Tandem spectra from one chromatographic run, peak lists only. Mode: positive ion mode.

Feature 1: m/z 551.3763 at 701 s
VERY STRONG (above 50% of base peak) | 123.0412 282.3134 349.1973 481.2728 492.5474 506.5742 548.3289 549.3602
STRONG (20-50%) | 107.0847 158.9720 213.0771 228.2371 230.9352 256.2612 257.2652 264.1650 311.1836 354.2214 363.2916 377.1775 415.2735 443.3814 459.3708 469.3452 487.3181 488.4172 493.5374 494.5706

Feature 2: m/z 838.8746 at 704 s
VERY STRONG (above 50% of base peak) | 362.9256 430.9112
STRONG (20-50%) | 226.9480
MEDIUM (5-20%) | 150.9742 158.9639 176.1164 194.2026 197.0728 259.0837 298.9642 312.6771 344.2270 361.2719 415.1656 421.2302 430.9796 443.1545 473.3546 498.8941 522.5928 523.5982 524.6142 566.8945 572.4482 664.4234 726.0943 786.8740 836.5196

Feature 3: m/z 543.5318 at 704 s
VERY STRONG (above 50% of base peak) | 109.1021 153.0527 177.1083 226.9536 235.1369 241.0425 275.0954 277.1724 285.3065 291.2338 293.1306 301.1272 311.8155 320.2791 330.1349 333.2124 334.3469 339.1535 359.2696 463.1216 473.4022 527.4330 540.4454 541.3716 541.4166 541.4683 541.4987 541.7556

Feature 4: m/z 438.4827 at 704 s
VERY STRONG (above 50% of base peak) | 108.8756 436.2569
STRONG (20-50%) | 98.0620 116.0490 123.0447 179.0445 179.1084 205.0793 207.1482 209.0719 227.0316 249.1501 253.1433 267.7048 273.1676 282.3123 285.3032 289.2197 301.1121 303.1879 363.2076 371.1590 373.2291 377.2272 391.2052 419.1413 436.3112 436.3573

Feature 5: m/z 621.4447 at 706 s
VERY STRONG (above 50% of base peak) | 226.9479 520.5822 619.2433 619.3884
STRONG (20-50%) | 137.1390 139.0311 193.1577 200.9497 216.9207 253.1678 284.0933 295.1042 321.3012 347.1456 355.2057 364.1326 393.2301 429.2198 459.3756 459.4183 483.3040 489.3810 490.2553 508.3063 539.6111 547.4065 588.3463 600.5800

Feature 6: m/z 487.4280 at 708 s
VERY STRONG (above 50% of base peak) | 485.3603
STRONG (20-50%) | 123.0426 133.0948 134.0317 149.1336 158.9597 167.0985 174.0938 207.1053 217.0465 233.0693 237.1250 265.1418 289.2605 317.1311 331.1703 349.2862 359.1831 361.2380 385.2641 388.2193 406.2236 427.3130 429.3016 429.3581 445.3698 457.3575 485.3940

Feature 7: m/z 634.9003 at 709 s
VERY STRONG (above 50% of base peak) | 226.9495 362.9296
STRONG (20-50%) | 430.9094
MEDIUM (5-20%) | 151.1534 158.9597 161.1757 177.1062 180.1120 242.9445 305.1259 350.8215 364.9290 381.1974 399.2509 431.9072 434.2806 460.4142 463.1746 498.8956 596.4937 611.0823 631.3897 631.5411 632.4423 632.4915 632.5605 633.3521 633.3923

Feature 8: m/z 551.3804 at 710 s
VERY STRONG (above 50% of base peak) | 158.9648 254.2835 257.2617 282.3127 321.6923 419.3099 464.5199 506.5617
STRONG (20-50%) | 123.0849 152.1436 195.0974 248.1686 256.2603 263.0853 277.1326 284.2932 339.2427 351.2205 364.1768 409.2793 479.3205 481.2689 482.8872 492.5494 497.4239 548.3173 549.3551 549.8483

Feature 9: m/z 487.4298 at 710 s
VERY STRONG (above 50% of base peak) | 109.0755 155.0617 187.1104 195.0641 226.9505 246.2222 283.1499 363.1747 409.2511 415.3537 430.2707 473.2480 485.3456 485.3736
STRONG (20-50%) | 158.9585 175.0383 217.0858 233.1155 279.1452 289.2105 331.2437 332.2950 344.1876 353.1853 401.3455 417.3518 443.3488 444.3846

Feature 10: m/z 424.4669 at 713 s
VERY STRONG (above 50% of base peak) | 105.0985 109.0631 109.0943 121.0992 123.1179 151.0361 172.1711 173.1451 182.0970 186.1775 193.0762 223.9095 225.1143 245.1149 253.1349 255.0639 272.8137 291.1095 307.1635 363.1865 422.3257
STRONG (20-50%) | 169.0421 197.1156 201.2194 228.1045 237.1092 316.1725 325.1575

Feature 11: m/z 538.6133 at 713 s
VERY STRONG (above 50% of base peak) | 282.3160 536.5737
STRONG (20-50%) | 123.1182 193.0818 204.1891 207.1004 235.1319 240.2717 256.2686 268.2958 284.2888 285.2507 311.1530 327.1237 335.1168 354.1664 378.2618 388.1267 403.3141 421.2975 436.3533 483.5352 492.5676 493.5390 518.5547 526.3863 535.3403 536.3929

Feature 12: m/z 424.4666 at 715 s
VERY STRONG (above 50% of base peak) | 172.1668 173.1689 296.3221
STRONG (20-50%) | 95.0470 123.0433 125.0201 137.0517 151.0559 158.9677 167.1046 169.0114 179.1096 182.1886 195.0975 207.0921 217.1181 235.0834 242.2662 250.7975 269.0989 293.1715 293.2090 300.1615 310.1677 338.1264 365.1888 407.1732 422.2307

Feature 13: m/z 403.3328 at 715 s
VERY STRONG (above 50% of base peak) | 107.0770 135.0020 165.0833 178.0935 237.1080 265.1757 275.1169 277.1046 311.1465 313.2002 318.2397 319.1777 329.2010 337.1646 341.1877 343.2188 346.2039 346.2409 349.1990 364.1398 388.0019 401.2172 401.2701 401.3058
STRONG (20-50%) | 123.0809 233.1222 292.9977 322.2146

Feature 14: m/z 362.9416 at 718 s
VERY STRONG (above 50% of base peak) | 158.9618 226.9500 361.2241 361.2703
STRONG (20-50%) | 221.1100 303.1591 361.1711
MEDIUM (5-20%) | 91.9771 121.0270 123.0469 135.0389 159.9679 177.0960 177.9711 179.0694 196.0414 206.0535 207.1091 217.0827 228.9502 248.1753 263.1583 301.2104 304.2308 305.1299 317.2035 329.1682 347.1745

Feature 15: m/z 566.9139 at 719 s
VERY STRONG (above 50% of base peak) | 226.9532
STRONG (20-50%) | 158.9646 563.3962 564.3782
MEDIUM (5-20%) | 111.0431 137.0919 154.0532 155.1049 162.9962 175.1340 197.1167 207.1617 235.1637 239.1884 254.2798 255.2784 268.2977 282.3151 305.1418 345.2055 406.2597 433.3052 438.2621 445.2859 502.3609 564.6349 565.3109 565.3658

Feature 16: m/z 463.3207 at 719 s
VERY STRONG (above 50% of base peak) | 461.2744 461.3399
STRONG (20-50%) | 98.0355 107.9690 122.9290 137.1199 161.0252 179.1076 191.0555 199.1030 222.1185 243.1323 249.1886 261.1537 268.2713 281.1359 291.1519 313.1788 333.2849 337.1659 345.1876 373.2458 377.2027 390.2532 401.2795 420.2956 443.3770 461.2173

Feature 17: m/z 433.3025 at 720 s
VERY STRONG (above 50% of base peak) | 158.9626
STRONG (20-50%) | 123.0394 139.0353 140.0770 158.9959 202.7679 210.0104 231.8789 235.1301 241.0419 249.1841 251.1295 261.1151 263.1630 275.1642 319.1884 337.1220 361.2718 371.2874 373.2487 377.1964 378.3453 415.2875 417.3058 431.2667 431.3112
MEDIUM (5-20%) | 176.0310 347.2356

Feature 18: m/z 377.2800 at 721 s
VERY STRONG (above 50% of base peak) | 107.9685 375.2478
STRONG (20-50%) | 117.0683 137.0960 143.0697 162.8125 172.1071 173.0091 175.0294 176.0382 177.0934 195.0585 217.1209 223.1242 231.0935 233.0553 237.1018 249.1170 263.1291 279.1126 280.1977 287.1603 292.1942 305.2065 321.2184 359.2729 375.1768 375.3338

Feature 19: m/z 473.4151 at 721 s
VERY STRONG (above 50% of base peak) | 105.0742 116.0476 132.9906 158.9644 172.1160 261.1911 319.2204 327.1889 403.2786 416.3612 471.2637 471.3458 471.3795
STRONG (20-50%) | 123.0411 135.0112 177.0855 181.0432 221.1099 236.1710 304.1990 307.1185 317.1363 344.2364 363.1832 379.2733 391.2941 415.3276 429.2826

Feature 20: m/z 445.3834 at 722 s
VERY STRONG (above 50% of base peak) | 443.3150
STRONG (20-50%) | 107.9671 178.9920 211.2021 226.2206 234.1196 261.1071 263.1436 263.1727 272.1992 277.1041 277.1426 277.2035 301.0754 317.2068 333.1666 333.2030 335.1678 345.3298 353.1594 357.2238 358.1441 359.1354 375.2145 387.2997 388.2849 407.0721 443.4220

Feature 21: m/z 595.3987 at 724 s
VERY STRONG (above 50% of base peak) | 226.9449 282.3098 310.3421 593.3685
STRONG (20-50%) | 102.0459 193.1202 223.0952 235.1651 268.2946 270.2845 275.1293 283.3179 324.9956 378.3000 387.2523 389.2289 393.2546 398.2491 433.3767 463.2302 473.3401 478.5320 496.2259 511.2891 534.6189 541.4748 591.8456 593.4366

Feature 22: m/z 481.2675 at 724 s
VERY STRONG (above 50% of base peak) | 137.1352 146.0053 165.0981 268.3020 305.1292 324.3465 370.3155 408.3214 435.2391 479.2885
STRONG (20-50%) | 123.0805 158.9597 167.0269 192.1120 206.9999 227.2663 239.0974 256.2762 293.1672 295.2018 317.2099 343.2238 347.0885 351.1757 364.2868 371.3384 417.3110 464.5334

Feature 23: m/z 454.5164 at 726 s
VERY STRONG (above 50% of base peak) | 254.2816 452.4786
STRONG (20-50%) | 97.1047 139.0670 150.1051 198.2119 201.2075 205.0825 211.0916 212.1455 215.0661 217.1552 218.2124 221.1565 226.2513 255.2953 256.2853 297.3391 301.1402 301.2058 311.2890 320.1122 355.2199 363.2499 436.4921 452.2200 452.2686 452.3038

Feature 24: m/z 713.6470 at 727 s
VERY STRONG (above 50% of base peak) | 117.0852 158.9672 226.9483 344.9671 362.9282 403.3170 441.3186 481.2091 515.4470 678.4456 710.3986 710.6216 711.6082 711.6626
STRONG (20-50%) | 270.1439 277.1800 286.9438 291.2212 317.2029 363.9489 375.2502 378.9081 383.1312 444.3468 445.2501 522.6036 709.6266 711.5975

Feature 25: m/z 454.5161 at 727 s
VERY STRONG (above 50% of base peak) | 103.9528 178.9892 181.1606 215.1307 219.0957 226.2512 244.0968 299.0995 328.0023 333.1611 339.1400 351.2615 366.1698 390.7225 436.4899 452.4827
STRONG (20-50%) | 111.0801 137.1236 139.0696 175.9057 201.1994 206.9398 230.2453 231.0173 393.2563 451.3091 452.2936 452.3590

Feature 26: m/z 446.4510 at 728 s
VERY STRONG (above 50% of base peak) | 158.9718 175.0257 275.1203 391.2117 399.2321 444.3260 444.3575
STRONG (20-50%) | 107.9624 173.0197 177.0903 196.0750 233.1223 247.0887 272.1538 275.1698 277.1444 306.2055 333.1946 335.1821 336.3793 355.2241 359.2438 383.2999 387.2516 399.2679 401.2310 401.2709 443.3484

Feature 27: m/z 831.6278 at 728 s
VERY STRONG (above 50% of base peak) | 522.5969
STRONG (20-50%) | 123.1206 131.1061 157.1012 189.0243 256.1113 270.9861 294.9361 341.1673 381.1830 420.9511 424.4544 430.9076 523.6154 804.0057 827.7158 828.7347 829.6606 829.7081 829.7535
MEDIUM (5-20%) | 166.1027 186.1266 226.9553 277.2405 362.9125 407.2335 411.1913 423.0937

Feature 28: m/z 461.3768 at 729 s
VERY STRONG (above 50% of base peak) | 401.3050 459.2483 459.3063 459.3471 459.4128
STRONG (20-50%) | 123.0406 123.1162 135.1200 161.0574 186.9993 188.9997 193.1153 217.1152 219.0404 251.0866 288.2441 292.1875 303.1606 309.6842 331.2718 333.2545 338.2729 371.1120 401.2515 415.3711 443.3441 444.3649 447.4583

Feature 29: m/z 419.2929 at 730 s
VERY STRONG (above 50% of base peak) | 265.1006 306.2327 417.2220 417.2668 417.2981
STRONG (20-50%) | 119.0056 122.0977 151.1437 155.0717 163.1172 192.0735 220.8257 268.2110 287.1261 320.1807 329.2004 332.3061 351.1462 353.2267 357.1165 359.2500 361.1613 363.2509 371.2569 373.3115 400.0708 401.2820 417.3602

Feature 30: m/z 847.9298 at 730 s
VERY STRONG (above 50% of base peak) | 424.4502
STRONG (20-50%) | 425.4550
MEDIUM (5-20%) | 124.0452 158.9624 173.1503 176.9316 195.1309 196.0662 223.0882 226.9535 251.1312 293.1266 295.1543 306.2466 363.1750 363.9530 426.4557 427.4723 437.8740 496.5812 507.4130 521.2704 522.5938 523.6026 524.6044 644.9827
WEAK (below 5%) | 109.0984 222.0904

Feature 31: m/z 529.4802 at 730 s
VERY STRONG (above 50% of base peak) | 527.3629 527.4259 527.4431
STRONG (20-50%) | 163.0257 182.0620 199.2281 218.1306 226.9455 249.1103 249.1888 255.1274 260.0981 271.1363 275.0933 280.1672 293.1020 321.2036 340.1784 347.3040 349.2726 353.1893 373.2692 374.3120 402.1835 415.2363 465.2677 472.3049 526.5960

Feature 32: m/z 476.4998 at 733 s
VERY STRONG (above 50% of base peak) | 109.1063 123.0390 140.9627 209.0403 217.1169 265.1353 281.1499 345.1991 349.1908 417.3696 473.2856 473.3170 473.3531 473.3997 474.3585
STRONG (20-50%) | 95.0833 135.0002 139.1091 173.1164 245.1483 256.2563 273.0691 275.1798 276.1562 316.1324 417.2855 419.1905 419.3127

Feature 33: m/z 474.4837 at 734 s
VERY STRONG (above 50% of base peak) | 116.0550 172.1145 429.3313 471.2351
STRONG (20-50%) | 109.0987 144.1025 151.1098 185.0665 193.0770 223.0976 263.2250 286.1091 306.2439 311.3081 315.1760 317.2075 341.1600 349.0466 359.1626 374.0665 386.2007 387.2281 389.2891 403.3229 415.3641 430.2968 437.4774 472.4820

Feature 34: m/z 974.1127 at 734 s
VERY STRONG (above 50% of base peak) | 522.5990
STRONG (20-50%) | 523.6000
MEDIUM (5-20%) | 226.9538 362.9236 430.9174 498.9020 524.5985 566.8865 634.8820 702.8718
WEAK (below 5%) | 115.0763 137.0611 161.0953 216.9247 250.2022 258.1604 305.8608 309.1731 340.3224 422.8891 427.2100 447.3026 447.9132 508.9981 509.9595 522.7087 523.3505 543.1592

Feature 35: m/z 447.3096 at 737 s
VERY STRONG (above 50% of base peak) | 445.2437 445.3242 445.3634
STRONG (20-50%) | 107.9673 127.8268 149.0614 209.9200 219.0932 223.0952 233.0157 245.0529 251.1347 252.1324 289.2179 293.1863 295.1581 329.1647 330.2924 335.1390 341.1965 349.1913 359.2226 387.2971 391.2429 401.2546 431.2713 444.4821 445.2764

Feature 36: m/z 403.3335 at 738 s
VERY STRONG (above 50% of base peak) | 93.0780 98.9160 121.1016 133.9795 135.0020 151.1415 186.1293 233.1223 239.0910 253.1417 267.1077 277.1378 291.2399 313.2108 315.2253 319.2276 319.2561 321.1615 343.2210 343.2549 344.1442 347.1573 360.2534 361.2657 387.2081 387.2848 401.1831 401.3032

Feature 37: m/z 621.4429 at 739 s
VERY STRONG (above 50% of base peak) | 619.3928
STRONG (20-50%) | 226.9530 317.1400 323.9677 365.2992 370.8820 407.1946 432.0532 520.5839 619.9106
MEDIUM (5-20%) | 123.1317 133.0986 137.1310 151.1415 181.0486 181.1129 187.0428 219.1258 251.1271 274.0714 282.3098 323.1405 367.0740 445.2926 524.5896 547.3496 619.5959 619.7446

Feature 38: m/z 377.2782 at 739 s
VERY STRONG (above 50% of base peak) | 375.2425
STRONG (20-50%) | 123.0389 125.1074 223.0899 235.1445 249.1956 268.2702 328.7246 340.0543 359.2567 375.3284 377.2729
MEDIUM (5-20%) | 106.9493 107.9687 151.1122 175.9590 213.1508 226.9491 231.1027 235.0854 251.1317 273.1331 291.1236 317.1719 318.1759 319.1891 319.2205 336.9965

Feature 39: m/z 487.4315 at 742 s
VERY STRONG (above 50% of base peak) | 153.0511 158.9651 205.0775 215.1311 216.9214 233.0764 237.1138 249.1510 285.0895 289.7935 309.0082 317.2042 317.2460 331.3022 359.0904 362.9288 379.2575 417.3240 427.3122 429.2678 430.3953 440.2997 484.2054 485.2477 485.3319 485.3902 485.4807 485.7877

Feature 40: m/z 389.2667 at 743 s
VERY STRONG (above 50% of base peak) | 74.9522 123.0785 137.1356 149.0239 193.0834 217.1708 269.1183 331.1805 333.1612 335.2156 342.7608 345.2688 373.2852 387.2375
STRONG (20-50%) | 105.0742 123.0388 151.0338 195.1201 204.1126 207.0634 217.0887 228.0417 237.1109 263.1279 271.1269 291.1608 313.1719 321.2398

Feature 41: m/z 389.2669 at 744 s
VERY STRONG (above 50% of base peak) | 96.0898 121.0620 123.0520 131.9528 146.1692 178.9842 179.0721 221.8534 251.1314 253.0560 254.1050 254.8512 278.1158 287.1556 291.1656 300.0060 301.1827 302.2233 305.1368 319.1775 329.2513 331.1832 331.2569 341.1873 345.3227 373.2773 387.2289 387.2841

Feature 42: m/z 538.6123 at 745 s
VERY STRONG (above 50% of base peak) | 200.9542 282.3145 535.3584 536.5887
STRONG (20-50%) | 81.1045 123.0366 132.9882 183.0976 193.1344 193.1566 209.0864 249.0320 256.2623 267.1236 337.2007 357.2108 359.2074 361.2246 370.8317 407.2371 432.2886 451.4918 458.9743 492.5328 496.2595 520.5781 535.3156 535.5608

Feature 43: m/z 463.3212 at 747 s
VERY STRONG (above 50% of base peak) | 226.9439 321.1993 461.2504 461.2892 461.3614
STRONG (20-50%) | 123.0406 132.9901 137.0604 151.1604 153.0481 159.0724 169.7981 212.2006 213.1382 223.0995 223.1620 235.1251 259.1258 307.1277 319.1408 333.2675 351.1565 401.2690 402.1905 402.2225 431.2614 433.2352 460.1973

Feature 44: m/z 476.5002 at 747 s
VERY STRONG (above 50% of base peak) | 459.3352 473.3222 473.3856 474.3969
STRONG (20-50%) | 123.0430 126.1039 137.0884 158.9636 191.0703 208.1409 209.0751 224.0965 227.0470 231.0956 235.0976 267.2268 294.1866 319.1908 321.1707 347.1690 391.3044 413.2665 417.2964 419.4070 441.2426 461.2824 465.9838 474.3103

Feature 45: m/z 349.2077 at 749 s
VERY STRONG (above 50% of base peak) | 64.9521 103.9548 115.0737 125.0669 131.0897 133.0958 135.0501 135.1218 169.1195 181.0962 193.0787 198.1253 202.1320 217.1438 226.1783 249.1665 256.2474 259.1293 275.1127 284.1386 291.2346 304.2155 329.1638 330.1179 332.2186 335.1017 347.1329 347.2061

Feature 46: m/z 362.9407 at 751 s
VERY STRONG (above 50% of base peak) | 226.9501 361.2271 361.2664
STRONG (20-50%) | 158.9612 361.1565
MEDIUM (5-20%) | 109.0977 123.0412 160.9752 165.1254 205.1615 207.1247 223.0794 232.1124 243.1219 247.0866 247.1523 259.1248 268.1212 275.1587 280.8221 289.1276 306.2063 307.1160 331.1620 343.1622 346.2158 360.2488 360.3640

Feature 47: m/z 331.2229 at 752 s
VERY STRONG (above 50% of base peak) | 123.0383 123.0814 155.1011 156.0793 165.0314 193.0452 201.1002 221.1121 224.1144 265.0869 275.1553 289.1017 303.2854 329.1815
STRONG (20-50%) | 141.0598 171.0974 184.1083 189.0973 196.1075 228.1219 231.0986 239.8578 240.2772 263.1236 273.1549 287.1523 288.7972 329.2248

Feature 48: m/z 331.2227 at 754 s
VERY STRONG (above 50% of base peak) | 119.0854 122.1062 174.9905 191.1748 240.2771 263.1202 329.1957
STRONG (20-50%) | 131.9568 153.0948 157.0479 205.0653 218.1241 232.1162 263.0653 273.1620 301.1642 312.3257 324.3351

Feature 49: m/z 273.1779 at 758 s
VERY STRONG (above 50% of base peak) | 123.1159 137.0561 146.0969 149.0636 184.1141 187.8763 212.1519
STRONG (20-50%) | 195.1031 214.1045 219.1607

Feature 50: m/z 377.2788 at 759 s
VERY STRONG (above 50% of base peak) | 263.1606 317.2061 375.1727 375.2409
STRONG (20-50%) | 106.0658 106.9491 122.0625 137.1307 158.9598 161.1000 163.0790 165.0855 191.1038 194.0897 205.1229 218.9957 221.1511 223.0971 235.0955 263.1359 265.1816 283.2841 286.1488 309.1689 310.2757 319.1451 327.2387 361.1969

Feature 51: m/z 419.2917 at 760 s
VERY STRONG (above 50% of base peak) | 171.0669 177.1279 241.0440 291.1234 321.2056 329.2768 331.2227 359.2087 375.2627 377.3455 401.3044 416.8244 417.2516 417.3264 417.3702
STRONG (20-50%) | 137.0960 155.0675 178.1306 207.1322 214.0175 219.0963 251.1308 277.1741 299.3240 333.2003 361.1908 375.1410 417.1600

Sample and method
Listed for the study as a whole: Acropora, Porites
Mass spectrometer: maXis
Sample: transect sample: C; setting: Starbuck island; extract: 70% methanol; method: maXis qTOF positive mode; material: coral or algae tissue disc
Data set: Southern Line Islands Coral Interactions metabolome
